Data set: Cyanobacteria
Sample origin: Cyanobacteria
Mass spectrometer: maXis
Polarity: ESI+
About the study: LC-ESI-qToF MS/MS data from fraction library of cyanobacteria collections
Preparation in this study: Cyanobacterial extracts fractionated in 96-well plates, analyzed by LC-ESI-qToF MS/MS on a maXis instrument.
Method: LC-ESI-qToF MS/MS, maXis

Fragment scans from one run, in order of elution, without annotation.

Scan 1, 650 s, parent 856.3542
peak_mz	relative abundance
441.2959	1.00
442.2979	0.23
540.2723	0.06
425.2574	0.04
541.2672	0.04
226.9505	0.04
854.5404	0.03
315.1499	0.03
443.2950	0.03
853.5314	0.03
854.5717	0.03
399.2740	0.02
419.3071	0.02

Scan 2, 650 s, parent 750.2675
peak_mz	relative abundance
709.3786	1.00
711.3791	0.60
710.3834	0.49
712.3756	0.23
693.3415	0.08
695.3300	0.05
713.3884	0.04
747.5050	0.04
653.3145	0.04
411.2099	0.03
694.3515	0.03
709.4984	0.03
411.1782	0.03
447.2471	0.03
746.4826	0.02
748.5098	0.02
477.2903	0.02
226.9543	0.02

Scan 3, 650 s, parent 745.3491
peak_mz	relative abundance
709.3768	1.00
710.3778	0.13
742.4980	0.06
441.2874	0.06
346.1361	0.06
743.4862	0.06
215.1841	0.06
693.3431	0.06
364.2321	0.05
479.3748	0.05
135.0041	0.05
86.8777	0.05
532.3438	0.05
315.0669	0.05
237.0926	0.05
265.9682	0.05
742.4644	0.05
653.3295	0.05

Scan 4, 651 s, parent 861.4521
peak_mz	relative abundance
441.2967	1.00
442.2990	0.38
859.5376	0.15
858.5278	0.15
857.5164	0.11
588.3358	0.06
443.3009	0.06
540.2584	0.04
315.1523	0.03
387.2518	0.03
366.1828	0.03
553.3392	0.03
430.9387	0.03
589.3372	0.03
148.0482	0.03
207.1017	0.03
541.2656	0.03
575.3179	0.03

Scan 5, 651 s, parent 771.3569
peak_mz	relative abundance
430.9109	1.00
495.2914	1.00
226.9495	0.74
498.8982	0.74
566.8950	0.73
362.9258	0.67
769.5046	0.66
311.2552	0.52
517.2795	0.45
769.4827	0.45
768.5798	0.39
243.0786	0.37
703.4858	0.36
634.8772	0.36
292.9570	0.32
702.8622	0.26
769.1343	0.26
431.9165	0.25

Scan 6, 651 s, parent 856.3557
peak_mz	relative abundance
441.2952	1.00
442.2965	0.37
226.9483	0.09
315.1606	0.09
443.3100	0.08
815.5714	0.07
853.5195	0.07
244.9387	0.05
854.6932	0.05
540.2656	0.05
356.0346	0.05
245.0570	0.05
313.2674	0.05
442.4022	0.05
854.0302	0.05
312.1248	0.04
305.1754	0.04
440.0825	0.04

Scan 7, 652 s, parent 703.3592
peak_mz	relative abundance
226.9497	1.00
519.3456	0.96
158.9601	0.72
520.3514	0.59
430.9130	0.55
701.4708	0.44
401.9404	0.36
685.4899	0.35
686.4797	0.35
267.2094	0.33
287.1487	0.33
289.1787	0.33
546.4338	0.33
362.9279	0.32
700.4285	0.31
295.9617	0.28
701.3832	0.27
368.2229	0.26

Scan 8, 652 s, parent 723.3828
peak_mz	relative abundance
521.3608	1.00
720.4825	0.70
522.3608	0.58
705.5122	0.37
721.5245	0.35
707.5187	0.30
251.1607	0.29
721.4858	0.28
719.4863	0.27
305.1754	0.26
706.5030	0.25
519.3494	0.22
685.4269	0.22
282.1273	0.21
441.2926	0.21
269.1580	0.19
215.0938	0.19
452.3343	0.19

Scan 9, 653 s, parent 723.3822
peak_mz	relative abundance
521.3608	1.00
719.4822	0.35
721.4987	0.35
721.4319	0.29
685.4350	0.28
176.0731	0.27
522.3539	0.25
705.5074	0.25
719.8323	0.24
706.5055	0.23
720.4891	0.22
329.2050	0.22
467.2662	0.21
519.3287	0.20
649.4749	0.19
417.9161	0.17
197.0583	0.15
287.2433	0.15

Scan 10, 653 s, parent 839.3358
peak_mz	relative abundance
771.4994	1.00
772.5028	0.33
226.9503	0.17
773.5030	0.16
793.4810	0.14
517.2755	0.14
430.9030	0.12
566.8885	0.11
158.9648	0.10
259.0758	0.09
495.2985	0.09
800.4941	0.09
634.8838	0.08
794.4655	0.07
467.8783	0.07
774.5066	0.07
837.5882	0.07
147.0236	0.06

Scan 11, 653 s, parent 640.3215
peak_mz	relative abundance
283.2657	1.00
539.3130	0.82
185.1320	0.73
441.2814	0.72
363.1130	0.61
371.1536	0.61
637.3510	0.61
637.9575	0.59
429.3049	0.57
596.3931	0.57
638.6075	0.56
277.1094	0.55
303.1490	0.55
614.1035	0.54
226.9461	0.51
257.1195	0.51
306.8951	0.51
638.3489	0.51

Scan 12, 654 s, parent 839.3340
peak_mz	relative abundance
771.5011	1.00
772.5031	0.53
773.5047	0.24
566.8890	0.12
517.2756	0.10
702.8582	0.10
793.4830	0.10
226.9496	0.09
836.5369	0.07
794.4780	0.07
495.2908	0.07
158.9653	0.06
634.8744	0.06
774.5051	0.06
518.2729	0.06
800.4964	0.05
704.8526	0.05
430.9142	0.04

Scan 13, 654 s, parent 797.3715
peak_mz	relative abundance
519.2908	1.00
794.5515	0.53
795.5424	0.41
252.8743	0.40
794.4951	0.40
520.2932	0.38
335.2595	0.37
795.4988	0.37
795.2200	0.31
497.3116	0.28
441.3006	0.28
463.2455	0.23
245.1161	0.21
121.1030	0.21
395.0989	0.21
781.4488	0.21
793.5139	0.21
179.0691	0.20

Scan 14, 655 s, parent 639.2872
peak_mz	relative abundance
569.3145	1.00
311.2886	0.50
175.9595	0.40
300.9632	0.40
232.9806	0.37
559.2996	0.37
620.6638	0.37
200.0965	0.36
409.3005	0.34
185.0777	0.33
226.9429	0.33
363.9398	0.33
283.2574	0.32
320.1734	0.32
570.3129	0.32
232.1279	0.32
594.5038	0.32
446.3700	0.31

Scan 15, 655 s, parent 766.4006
peak_mz	relative abundance
517.2754	1.00
495.2915	0.84
333.2415	0.53
311.2548	0.38
237.2183	0.26
589.4597	0.22
587.4678	0.19
312.2621	0.18
703.4841	0.18
259.2040	0.17
701.4000	0.16
566.8870	0.16
243.0851	0.15
324.2666	0.15
123.1114	0.14
207.2064	0.14
763.5170	0.14
226.9547	0.13

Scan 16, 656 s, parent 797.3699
peak_mz	relative abundance
519.2927	1.00
794.5452	0.25
795.5252	0.22
520.2965	0.22
727.4546	0.17
498.8992	0.14
327.1975	0.12
185.0374	0.12
115.0411	0.11
282.1237	0.11
391.1741	0.10
177.0912	0.10
158.9706	0.10
336.2738	0.10
137.1001	0.10
121.1032	0.09
149.0987	0.09
306.1693	0.09

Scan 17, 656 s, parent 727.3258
peak_mz	relative abundance
685.4345	1.00
725.4514	0.78
724.5345	0.48
441.2919	0.40
724.4960	0.39
357.1661	0.35
725.5339	0.34
448.2350	0.33
145.0999	0.32
147.0817	0.32
307.8443	0.32
498.8961	0.32
280.1353	0.30
495.3602	0.30
257.1069	0.30
284.2567	0.30
336.2355	0.30
463.2762	0.30

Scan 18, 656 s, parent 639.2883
peak_mz	relative abundance
311.2927	1.00
570.3091	0.56
252.0748	0.55
384.2277	0.55
596.7435	0.55
409.0677	0.47
637.3754	0.47
513.2735	0.46
637.5396	0.46
227.9486	0.43
636.4512	0.43
231.2046	0.42
636.6843	0.42
143.0008	0.41
637.4508	0.39
558.3080	0.38
243.1206	0.37
299.0681	0.37

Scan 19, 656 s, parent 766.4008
peak_mz	relative abundance
226.9510	1.00
517.2718	0.88
495.2853	0.51
259.2018	0.47
305.1619	0.34
175.1478	0.31
764.5420	0.30
498.9026	0.29
763.4519	0.28
229.1187	0.27
764.5090	0.27
203.0526	0.26
333.2104	0.26
101.0243	0.26
200.9534	0.26
333.2540	0.26
569.4446	0.25
490.7872	0.25

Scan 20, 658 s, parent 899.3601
peak_mz	relative abundance
856.5098	1.00
857.5168	0.34
858.5165	0.34
897.5388	0.11
896.5699	0.09
859.5566	0.09
859.5106	0.08
897.6216	0.08
477.2615	0.07
866.0593	0.07
309.1834	0.07
461.2407	0.07
511.2298	0.07
813.5976	0.07
885.5325	0.06
173.1289	0.06
896.4636	0.06
257.2286	0.06

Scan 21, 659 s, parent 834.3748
peak_mz	relative abundance
273.2223	1.00
226.9493	0.57
816.5187	0.47
519.2794	0.45
177.1258	0.43
245.2253	0.40
173.1290	0.39
771.4862	0.38
255.2112	0.36
705.3973	0.34
231.1741	0.32
274.2236	0.32
158.9579	0.31
831.4756	0.31
518.2877	0.30
563.3125	0.28
832.5265	0.28
133.1058	0.27

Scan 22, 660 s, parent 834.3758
peak_mz	relative abundance
273.2201	1.00
226.9482	0.99
518.2876	0.89
492.3116	0.86
566.8931	0.80
831.5244	0.74
430.9130	0.62
831.4849	0.62
548.2765	0.59
832.5247	0.59
816.5134	0.56
274.2183	0.51
399.2471	0.45
702.8649	0.45
562.3123	0.44
561.3047	0.43
634.8658	0.42
268.9655	0.41

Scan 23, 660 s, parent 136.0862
peak_mz	relative abundance
121.0864	1.00
122.0902	0.19
106.0642	0.16
134.0980	0.14
120.0833	0.12
94.0626	0.11
58.0150	0.08
81.8830	0.08
68.9802	0.08
108.0749	0.08

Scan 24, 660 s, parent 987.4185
peak_mz	relative abundance
856.5103	1.00
685.3697	0.93
226.9517	0.71
177.0911	0.53
705.3549	0.49
435.2082	0.45
242.9374	0.44
227.1380	0.43
435.2564	0.43
457.3036	0.42
515.2494	0.42
158.9592	0.41
339.3033	0.41
493.3026	0.41
406.1949	0.39
447.8930	0.39
495.2977	0.39
540.2729	0.38

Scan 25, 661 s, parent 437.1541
peak_mz	relative abundance
434.2826	1.00
252.8737	0.71
435.2160	0.57
372.1658	0.53
420.3488	0.52
172.1183	0.48
395.3571	0.47
383.1796	0.46
165.1230	0.45
251.0473	0.42
242.2746	0.40
313.3254	0.39
186.2223	0.39
337.1340	0.39
369.2285	0.39
74.0256	0.38
173.0764	0.37
226.9585	0.37

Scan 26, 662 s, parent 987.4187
peak_mz	relative abundance
685.3871	1.00
603.2556	0.85
159.0987	0.79
200.9536	0.79
362.9248	0.79
219.0961	0.78
947.5639	0.73
855.8598	0.72
226.9553	0.67
331.9841	0.67
941.4731	0.67
455.3152	0.64
482.2688	0.64
663.2551	0.64
216.9220	0.63
379.9342	0.63
501.3484	0.63
941.5708	0.63

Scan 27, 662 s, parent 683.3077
peak_mz	relative abundance
613.3378	1.00
681.4400	0.78
352.2236	0.77
679.5131	0.77
381.1358	0.67
637.7246	0.61
200.0942	0.60
631.3240	0.60
133.1015	0.59
269.1814	0.57
343.2224	0.57
403.2216	0.57
680.4760	0.56
107.9676	0.55
111.1142	0.52
131.0549	0.52
451.3075	0.52
579.1870	0.52

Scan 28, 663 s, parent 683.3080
peak_mz	relative abundance
669.4624	1.00
681.4187	0.77
455.3107	0.77
203.1133	0.53
244.9733	0.53
273.1591	0.50
331.1651	0.48
433.2517	0.47
409.2369	0.46
339.2305	0.43
256.9603	0.42
555.2657	0.41
303.1805	0.41
637.3123	0.41
415.2428	0.40
663.4443	0.40
199.0821	0.39
226.9447	0.39

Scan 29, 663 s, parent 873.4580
peak_mz	relative abundance
455.3104	1.00
441.2934	0.81
442.3010	0.25
226.9517	0.18
438.4998	0.16
871.5215	0.14
456.3123	0.13
568.3010	0.12
265.9569	0.10
281.0887	0.10
72.0580	0.09
447.3089	0.09
816.5504	0.09
439.5097	0.09
457.2693	0.09
457.3069	0.09
231.1381	0.09
595.2094	0.09

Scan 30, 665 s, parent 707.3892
peak_mz	relative abundance
705.4946	1.00
703.4830	0.67
704.4919	0.61
453.3238	0.33
639.4058	0.33
315.1862	0.31
707.3817	0.31
575.9467	0.28
455.2323	0.27
229.1178	0.26
663.4545	0.25
456.3325	0.24
189.1655	0.24
226.9521	0.23
254.7186	0.23
271.2046	0.23
293.1980	0.23
472.8914	0.23

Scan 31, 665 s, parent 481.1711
peak_mz	relative abundance
441.2907	1.00
442.2946	0.23
209.1093	0.20
256.2563	0.20
478.7900	0.18
289.1847	0.17
479.2531	0.17
225.1116	0.16
479.2996	0.16
224.2347	0.15
239.1400	0.15
297.0916	0.15
479.3519	0.15
207.1143	0.15
254.2837	0.15
443.2970	0.14
460.3111	0.14
257.2559	0.13

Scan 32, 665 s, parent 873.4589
peak_mz	relative abundance
441.2914	1.00
455.3098	0.84
456.3114	0.29
226.9525	0.19
457.3091	0.15
438.5023	0.15
442.2922	0.14
443.3096	0.12
871.4944	0.11
813.5076	0.10
444.3156	0.10
137.1368	0.09
158.9590	0.09
465.2221	0.08
603.3406	0.08
221.0579	0.08
422.2785	0.08
518.4188	0.08

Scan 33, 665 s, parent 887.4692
peak_mz	relative abundance
455.3086	1.00
456.3131	0.32
885.5601	0.17
885.5133	0.16
885.3334	0.11
884.4888	0.09
811.4432	0.09
361.2185	0.07
147.1124	0.06
816.5564	0.06
129.9835	0.06
506.9393	0.06
343.1100	0.06
884.5396	0.06
125.1385	0.06
175.0259	0.06
561.2783	0.06
820.5032	0.06

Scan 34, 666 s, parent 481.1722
peak_mz	relative abundance
441.2929	1.00
442.2981	0.28
479.2505	0.23
411.7385	0.21
205.2058	0.19
309.2025	0.18
149.0422	0.17
221.9256	0.16
195.0534	0.16
108.0394	0.15
228.2335	0.15
256.2574	0.15
423.3095	0.15
478.3155	0.15
242.2796	0.15
479.3030	0.15
441.3761	0.14
141.1644	0.14

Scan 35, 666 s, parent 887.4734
peak_mz	relative abundance
455.3079	1.00
456.3135	0.35
885.5523	0.13
885.5004	0.12
457.3145	0.11
883.5644	0.11
226.9523	0.09
816.5040	0.09
885.6549	0.09
884.5103	0.08
884.5533	0.08
756.4166	0.07
824.5280	0.07
329.1570	0.06
866.5344	0.06
609.3720	0.06
198.9829	0.06
400.2881	0.06

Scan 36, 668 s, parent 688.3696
peak_mz	relative abundance
685.4400	1.00
271.0724	0.96
684.4406	0.64
158.9646	0.62
686.4603	0.58
686.4152	0.45
602.2387	0.41
556.3771	0.40
226.9618	0.39
257.0945	0.38
419.3045	0.38
585.0046	0.36
620.8826	0.35
312.2622	0.34
390.2968	0.34
419.2230	0.34
519.0007	0.34
403.2410	0.33

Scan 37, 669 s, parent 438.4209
peak_mz	relative abundance
371.1543	1.00
130.9660	0.95
212.2439	0.95
242.2821	0.90
214.2636	0.87
232.1346	0.80
348.8336	0.80
186.2196	0.79
403.3215	0.77
306.1154	0.69
349.1942	0.66
325.1280	0.64
398.9776	0.64
434.2010	0.64
209.1103	0.61
435.2405	0.61
291.2234	0.59
435.3793	0.59

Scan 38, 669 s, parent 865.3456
peak_mz	relative abundance
797.5152	1.00
798.5191	0.55
495.2918	0.28
799.5264	0.23
862.5658	0.10
347.1836	0.09
438.5105	0.08
447.2529	0.08
311.2569	0.07
441.3057	0.07
819.4916	0.07
565.2839	0.06
800.5200	0.06
800.5866	0.06
861.5546	0.06
819.5244	0.06
227.0784	0.06
259.0955	0.06

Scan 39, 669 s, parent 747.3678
peak_mz	relative abundance
709.3796	1.00
710.3836	0.35
711.3801	0.32
745.4958	0.24
493.2765	0.22
744.8302	0.19
311.2473	0.18
495.2899	0.17
263.1694	0.16
745.4229	0.15
687.4987	0.14
175.0802	0.14
683.4259	0.13
744.5842	0.12
199.1524	0.12
425.2175	0.12
422.2848	0.12
363.2578	0.12

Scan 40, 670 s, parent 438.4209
peak_mz	relative abundance
340.1956	1.00
435.3044	0.90
416.3162	0.82
435.2898	0.78
159.1190	0.77
276.1703	0.74
135.0023	0.70
355.2628	0.70
172.1159	0.68
207.1013	0.68
167.0361	0.64
301.1369	0.64
403.8136	0.64
241.0654	0.63
277.1036	0.62
355.1316	0.62
149.0228	0.60
270.3158	0.60

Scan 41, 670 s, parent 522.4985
peak_mz	relative abundance
480.5099	1.00
455.3111	0.95
481.5275	0.64
122.0908	0.43
519.3310	0.43
254.2789	0.42
481.2038	0.41
520.3281	0.40
520.8214	0.39
268.2978	0.37
358.2281	0.36
363.1634	0.36
485.7978	0.36
519.5466	0.36
355.2151	0.35
226.9558	0.34
347.2452	0.34
503.2800	0.34

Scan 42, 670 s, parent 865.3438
peak_mz	relative abundance
797.5171	1.00
798.5198	0.46
799.5270	0.19
862.6135	0.13
226.9508	0.11
543.3038	0.11
430.9156	0.11
442.2964	0.11
495.2961	0.11
861.5254	0.10
349.2801	0.10
543.3702	0.09
863.5397	0.09
524.3239	0.08
164.1479	0.08
171.1110	0.08
731.5035	0.08
204.0913	0.08

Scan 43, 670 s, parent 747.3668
peak_mz	relative abundance
709.3792	1.00
710.3810	0.30
711.3754	0.30
745.4949	0.15
493.2732	0.11
495.2938	0.10
744.8287	0.10
447.2523	0.09
474.9649	0.09
545.3757	0.08
497.2985	0.08
745.0792	0.08
473.3055	0.08
693.3425	0.07
695.3421	0.07
411.2407	0.07
173.0216	0.06
455.2920	0.06

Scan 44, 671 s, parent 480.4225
peak_mz	relative abundance
441.2989	1.00
256.2570	0.59
442.3031	0.57
478.3156	0.35
167.0130	0.33
276.1736	0.29
371.1700	0.29
211.2394	0.27
314.0765	0.27
102.0993	0.27
433.3302	0.26
141.1653	0.25
417.1977	0.25
452.4883	0.25
342.1914	0.25
411.1115	0.25
226.9468	0.24
227.1987	0.24

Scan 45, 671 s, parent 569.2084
peak_mz	relative abundance
362.9271	1.00
294.9436	0.50
158.9612	0.45
226.9502	0.42
90.9785	0.37
130.1591	0.37
545.4222	0.35
108.0835	0.34
134.1206	0.34
464.5029	0.33
447.3266	0.32
177.0916	0.31
281.1760	0.31
293.1590	0.31
415.1843	0.31
494.5334	0.31
363.9396	0.30
150.1212	0.30

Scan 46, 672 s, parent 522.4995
peak_mz	relative abundance
480.5112	1.00
456.3163	0.63
275.1232	0.48
331.2455	0.41
270.3147	0.40
455.3104	0.40
519.3469	0.39
520.3963	0.38
411.2126	0.38
228.1956	0.37
417.2710	0.36
307.1891	0.34
520.8080	0.33
456.3653	0.32
228.2256	0.30
187.1470	0.29
320.8516	0.29
301.2614	0.28

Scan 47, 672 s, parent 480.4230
peak_mz	relative abundance
441.2965	1.00
442.2962	0.34
477.2919	0.23
433.3264	0.22
141.1323	0.19
344.9318	0.18
328.2465	0.17
257.2639	0.17
441.3707	0.17
98.9810	0.16
267.1291	0.16
283.1715	0.16
226.9439	0.16
268.0959	0.15
443.3083	0.15
478.2796	0.15
192.0787	0.15
439.2967	0.15

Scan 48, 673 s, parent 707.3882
peak_mz	relative abundance
705.5040	1.00
704.4997	0.31
703.4936	0.22
495.2590	0.12
431.9071	0.11
439.2574	0.10
197.0604	0.08
265.9608	0.08
437.1332	0.08
226.9515	0.08
496.2887	0.08
566.8770	0.08
504.9503	0.07
430.9152	0.07
438.5196	0.07
231.2745	0.07
283.2013	0.07
418.9223	0.07

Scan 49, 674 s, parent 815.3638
peak_mz	relative abundance
812.5615	1.00
682.4276	0.55
497.3083	0.51
681.4097	0.49
811.5538	0.42
150.1315	0.35
683.4288	0.35
747.4872	0.34
813.4870	0.33
813.7712	0.33
813.5112	0.32
369.1981	0.31
325.2285	0.31
318.1765	0.30
175.0769	0.30
741.4493	0.30
226.9406	0.29
779.0021	0.29

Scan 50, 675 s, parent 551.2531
peak_mz	relative abundance
481.2596	1.00
549.3395	0.83
482.2668	0.52
549.4961	0.47
509.5424	0.47
548.3589	0.47
150.1231	0.41
405.3971	0.40
118.9666	0.37
548.3968	0.37
184.2017	0.36
277.0959	0.36
301.2291	0.36
472.3389	0.36
485.2962	0.36
130.1540	0.34
487.7628	0.34
548.5738	0.34

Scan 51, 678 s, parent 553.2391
peak_mz	relative abundance
497.2771	1.00
551.3544	0.82
498.2806	0.41
441.2162	0.23
550.6253	0.17
442.2371	0.10
551.6339	0.09
243.2166	0.09
215.0968	0.08
155.0610	0.08
170.0917	0.07
497.3413	0.07
508.5506	0.07
331.1828	0.07
425.2864	0.07
201.1592	0.07
216.9216	0.07
291.1175	0.07

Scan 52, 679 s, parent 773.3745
peak_mz	relative abundance
771.4879	1.00
495.2912	0.51
519.2891	0.43
226.9505	0.33
362.9318	0.21
634.8782	0.20
498.8951	0.19
566.8886	0.19
430.9107	0.17
311.2539	0.15
496.3023	0.15
520.2844	0.13
770.4805	0.12
770.8439	0.11
345.2444	0.11
769.5275	0.10
687.4991	0.09
521.2895	0.08

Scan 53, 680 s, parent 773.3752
peak_mz	relative abundance
495.2901	1.00
771.4844	0.87
519.2900	0.78
498.8932	0.29
520.2997	0.27
496.2902	0.22
336.2639	0.20
430.9106	0.18
634.8698	0.16
185.0403	0.16
497.3019	0.13
311.2543	0.12
499.3028	0.11
770.4672	0.11
566.8808	0.10
135.1150	0.09
771.5806	0.09
770.5704	0.08

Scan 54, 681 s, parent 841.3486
peak_mz	relative abundance
773.5125	1.00
774.5173	0.39
226.9517	0.23
775.5217	0.21
495.2909	0.17
519.2945	0.11
702.8517	0.09
430.9152	0.06
772.4838	0.06
311.2568	0.06
496.2950	0.06
838.5997	0.05
566.8812	0.05
771.0316	0.05
776.5278	0.05
295.0652	0.05
495.2306	0.05
209.0492	0.05

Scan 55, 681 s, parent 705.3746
peak_mz	relative abundance
430.9100	1.00
226.9475	0.87
703.4884	0.49
669.4583	0.42
227.9526	0.41
449.2571	0.41
703.3961	0.38
701.5522	0.38
495.2580	0.37
137.0648	0.30
219.1366	0.28
566.8787	0.28
569.3862	0.27
596.4748	0.27
287.1518	0.27
639.4137	0.27
362.9201	0.26
485.2826	0.25

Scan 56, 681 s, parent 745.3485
peak_mz	relative abundance
349.1943	1.00
519.3378	0.59
743.5114	0.52
731.5159	0.47
269.1446	0.43
200.9501	0.42
405.2205	0.41
380.3112	0.40
742.4736	0.37
450.3090	0.36
647.4826	0.34
743.4147	0.33
702.9760	0.32
708.5128	0.32
437.2897	0.31
420.2754	0.30
709.3951	0.29
193.1603	0.29

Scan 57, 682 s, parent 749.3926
peak_mz	relative abundance
519.3369	1.00
747.5035	0.86
745.4803	0.76
746.4834	0.63
746.8345	0.58
731.5065	0.55
520.3582	0.47
226.9519	0.43
711.3700	0.39
709.3708	0.38
733.5218	0.34
447.2429	0.31
291.1801	0.31
685.4838	0.30
710.3690	0.29
409.1935	0.28
521.3585	0.28
311.2833	0.27

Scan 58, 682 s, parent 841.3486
peak_mz	relative abundance
773.5128	1.00
774.5082	0.91
226.9495	0.39
775.5144	0.23
702.8575	0.22
519.2843	0.20
566.8834	0.16
838.5211	0.16
432.9046	0.16
839.5609	0.15
585.4451	0.13
567.8782	0.13
298.1100	0.12
586.4470	0.12
837.5928	0.12
839.4568	0.12
158.9731	0.11
775.6036	0.10

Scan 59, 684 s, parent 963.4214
peak_mz	relative abundance
657.3425	1.00
271.0002	0.44
628.3117	0.41
158.9592	0.39
961.5765	0.39
286.9847	0.39
630.3483	0.33
338.1837	0.32
427.3207	0.31
447.2206	0.31
543.4407	0.30
543.1647	0.29
961.7007	0.27
480.5003	0.26
531.3030	0.26
263.0571	0.25
291.2850	0.25
541.2234	0.25

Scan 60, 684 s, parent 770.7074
peak_mz	relative abundance
226.9496	1.00
499.3035	0.60
430.9098	0.55
495.2873	0.42
767.5454	0.40
566.8886	0.39
519.2971	0.32
766.5340	0.29
702.8636	0.28
489.2324	0.25
767.4973	0.24
498.8985	0.24
158.9612	0.23
171.0857	0.23
179.1850	0.23
768.5098	0.23
303.2158	0.22
567.4044	0.21

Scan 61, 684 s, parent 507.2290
peak_mz	relative abundance
469.3246	1.00
437.2281	0.46
340.9740	0.39
445.3946	0.36
470.3254	0.36
505.2874	0.32
259.1090	0.29
376.4440	0.29
115.0700	0.29
187.0414	0.28
200.1119	0.28
304.1451	0.28
421.2083	0.28
217.1514	0.26
439.2572	0.26
165.0114	0.26
483.3440	0.26
302.1738	0.25

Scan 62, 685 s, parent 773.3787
peak_mz	relative abundance
771.4888	1.00
430.9130	0.38
226.9520	0.30
519.2878	0.21
498.8968	0.21
770.5944	0.13
771.5955	0.11
566.8840	0.11
157.1242	0.09
635.8737	0.09
704.6234	0.09
495.2877	0.09
596.9028	0.09
702.8588	0.09
262.2256	0.08
312.2583	0.08
243.1295	0.08
335.2497	0.08

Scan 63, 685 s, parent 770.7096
peak_mz	relative abundance
226.9486	1.00
499.2958	0.31
495.2874	0.25
767.5294	0.25
430.9140	0.24
634.8835	0.24
566.8806	0.24
768.5463	0.19
292.9262	0.19
519.2984	0.19
186.1241	0.18
228.9496	0.18
227.9492	0.17
177.1227	0.15
448.2823	0.15
379.2276	0.15
726.6190	0.14
513.3762	0.14

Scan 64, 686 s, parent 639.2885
peak_mz	relative abundance
283.2629	1.00
226.9541	0.36
311.2986	0.35
637.4349	0.30
563.4024	0.28
636.4654	0.27
381.2423	0.25
636.4109	0.25
215.0884	0.24
569.3128	0.24
631.9290	0.24
125.0946	0.23
186.0838	0.23
520.5710	0.23
268.9692	0.22
541.2611	0.22
573.3500	0.22
511.3688	0.22

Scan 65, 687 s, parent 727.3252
peak_mz	relative abundance
725.4596	1.00
723.5163	0.93
725.5311	0.89
686.4364	0.77
724.5450	0.76
685.4316	0.70
687.4946	0.50
153.0436	0.42
175.0873	0.42
93.0696	0.41
213.1347	0.40
609.4487	0.40
303.1564	0.39
404.2370	0.39
163.0723	0.38
158.9686	0.37
248.2199	0.36
139.0730	0.35

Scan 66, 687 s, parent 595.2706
peak_mz	relative abundance
526.3022	1.00
256.2687	0.93
525.2841	0.90
259.1211	0.88
593.3554	0.88
456.2965	0.85
592.4183	0.85
509.2740	0.72
411.1513	0.69
525.3305	0.69
143.0247	0.68
331.1855	0.68
362.9159	0.66
459.3448	0.63
463.0710	0.60
227.1264	0.59
282.3090	0.59
593.0604	0.59

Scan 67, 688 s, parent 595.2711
peak_mz	relative abundance
525.2874	1.00
593.6366	0.54
526.2950	0.51
200.1052	0.45
173.0814	0.42
267.2064	0.41
243.1206	0.41
582.4329	0.40
592.8757	0.38
156.0712	0.36
263.1465	0.36
425.2006	0.36
495.3815	0.36
528.2757	0.35
456.3215	0.34
508.3445	0.34
477.3258	0.34
226.9563	0.33

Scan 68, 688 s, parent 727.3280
peak_mz	relative abundance
686.4366	1.00
723.5019	0.50
724.5204	0.45
725.3903	0.45
685.4343	0.43
690.4723	0.31
725.4430	0.30
226.9555	0.30
301.1846	0.29
349.8894	0.28
577.9085	0.27
173.1338	0.26
231.1410	0.26
425.2703	0.25
725.5478	0.24
187.1546	0.24
455.2765	0.24
131.0912	0.23

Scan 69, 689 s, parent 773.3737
peak_mz	relative abundance
771.4876	1.00
498.8990	0.70
226.9499	0.64
634.8842	0.34
430.9055	0.32
566.8948	0.21
499.3054	0.19
158.9641	0.18
371.1081	0.15
519.2921	0.15
479.3114	0.15
421.2866	0.14
769.4949	0.14
706.5039	0.14
441.2519	0.13
685.3859	0.13
771.6597	0.13
355.0665	0.12

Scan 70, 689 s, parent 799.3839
peak_mz	relative abundance
521.3036	1.00
797.5323	0.93
519.2897	0.77
430.9216	0.58
520.2861	0.54
226.9504	0.53
515.2897	0.44
114.8830	0.43
681.4660	0.43
797.6377	0.43
349.1970	0.41
284.8436	0.41
538.9153	0.41
217.1266	0.40
438.4809	0.40
308.2209	0.39
371.2568	0.39
675.4953	0.38

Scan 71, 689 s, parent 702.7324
peak_mz	relative abundance
226.9502	1.00
430.9147	0.75
521.3519	0.51
687.4893	0.43
639.4074	0.41
158.9660	0.41
498.8939	0.39
670.4831	0.38
362.9280	0.32
566.8801	0.32
700.6434	0.32
698.4626	0.30
522.3582	0.29
700.5059	0.29
298.0259	0.27
699.4205	0.25
271.0677	0.24
699.9902	0.24

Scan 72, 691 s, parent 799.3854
peak_mz	relative abundance
797.5148	1.00
728.4631	0.95
226.9528	0.88
496.3058	0.87
430.9108	0.80
520.2882	0.80
372.2581	0.76
349.2007	0.74
796.6811	0.72
495.2878	0.65
795.4297	0.65
136.1138	0.60
331.1898	0.60
423.2860	0.60
669.4221	0.60
265.2419	0.54
470.6927	0.54
377.1845	0.52

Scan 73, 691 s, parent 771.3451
peak_mz	relative abundance
226.9507	1.00
498.8993	0.55
769.5713	0.51
634.9013	0.48
768.5723	0.28
158.9643	0.28
369.1741	0.27
634.8603	0.26
495.2907	0.25
447.2481	0.24
703.4942	0.24
769.4886	0.23
409.9650	0.22
197.0068	0.21
256.9565	0.21
362.9251	0.21
767.5477	0.21
262.1851	0.21

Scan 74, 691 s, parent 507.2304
peak_mz	relative abundance
504.3309	1.00
184.1099	0.78
226.9519	0.76
437.2307	0.75
439.1478	0.71
296.2971	0.70
504.8282	0.67
421.2105	0.64
505.2798	0.63
271.3069	0.62
471.1417	0.62
254.2875	0.61
469.2907	0.59
256.2935	0.58
351.7038	0.58
188.9881	0.57
402.2462	0.57
319.7071	0.55
